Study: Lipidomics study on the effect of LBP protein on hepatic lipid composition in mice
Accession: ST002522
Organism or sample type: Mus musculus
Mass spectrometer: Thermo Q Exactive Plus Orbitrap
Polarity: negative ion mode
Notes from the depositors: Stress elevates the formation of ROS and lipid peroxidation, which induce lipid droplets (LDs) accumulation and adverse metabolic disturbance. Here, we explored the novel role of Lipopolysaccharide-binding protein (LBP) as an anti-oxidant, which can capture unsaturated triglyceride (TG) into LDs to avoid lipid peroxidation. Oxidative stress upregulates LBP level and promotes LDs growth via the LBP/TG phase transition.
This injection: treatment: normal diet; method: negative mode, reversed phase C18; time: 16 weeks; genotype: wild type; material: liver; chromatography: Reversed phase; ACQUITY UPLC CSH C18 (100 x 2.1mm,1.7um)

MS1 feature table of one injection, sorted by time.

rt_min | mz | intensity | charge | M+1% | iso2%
0.85 | 262.767 | 3.8e5 | - | - | -
0.85 | 260.770 | 3.6e5 | - | - | -
0.89 | 701.187 | 4.9e6 | 1 | 28 | 36
0.89 | 881.250 | 2.9e6 | - | - | -
0.89 | 597.094 | 2.9e6 | - | - | -
0.89 | 435.041 | 1.8e6 | - | - | -
0.89 | 599.091 | 1.8e6 | - | - | -
0.89 | 469.018 | 1.5e6 | - | - | -
0.89 | 206.971 | 1.1e6 | - | - | -
0.89 | 686.131 | 9.1e5 | - | - | -
0.89 | 231.930 | 8.6e5 | - | - | -
0.89 | 607.122 | 7.1e5 | - | - | -
0.91 | 539.135 | 4.4e7 | 1 | 19 | 32
0.91 | 628.173 | 9.1e6 | 1 | 24 | -
0.91 | 719.197 | 5.8e6 | - | - | -
0.91 | 337.075 | 2.5e6 | - | - | -
0.91 | 721.196 | 2.1e6 | - | - | -
0.91 | 376.099 | 1.7e6 | - | - | -
0.91 | 429.123 | 1.5e6 | - | - | -
0.91 | 300.037 | 1.2e6 | - | - | -
0.91 | 790.224 | 1.0e6 | - | - | -
0.91 | 378.074 | 6.8e5 | - | - | -
0.91 | 425.127 | 4.7e5 | - | - | -
0.93 | 377.083 | 2.5e8 | 1 | 14 | 32
0.93 | 466.120 | 3.3e7 | 1 | 16 | 3
0.93 | 512.265 | 1.2e7 | 1 | 29 | -
0.93 | 283.066 | 9.2e6 | 1 | 12 | -
0.93 | 245.041 | 9.0e6 | 1 | 7 | 15
0.93 | 503.159 | 5.3e6 | - | - | -
0.93 | 711.216 | 2.8e6 | 1 | 47 | -
0.93 | 321.042 | 2.7e6 | - | - | -
0.93 | 275.052 | 2.3e6 | - | - | -
0.93 | 451.015 | 1.9e6 | - | - | -
0.93 | 217.081 | 1.6e6 | - | - | -
0.93 | 613.067 | 1.5e6 | - | - | -
0.93 | 305.045 | 1.3e6 | - | - | -
0.93 | 615.065 | 8.8e5 | - | - | -
0.93 | 263.075 | 7.9e5 | - | - | -
0.93 | 307.913 | 7.8e5 | - | - | -
0.93 | 271.002 | 6.4e5 | - | - | -
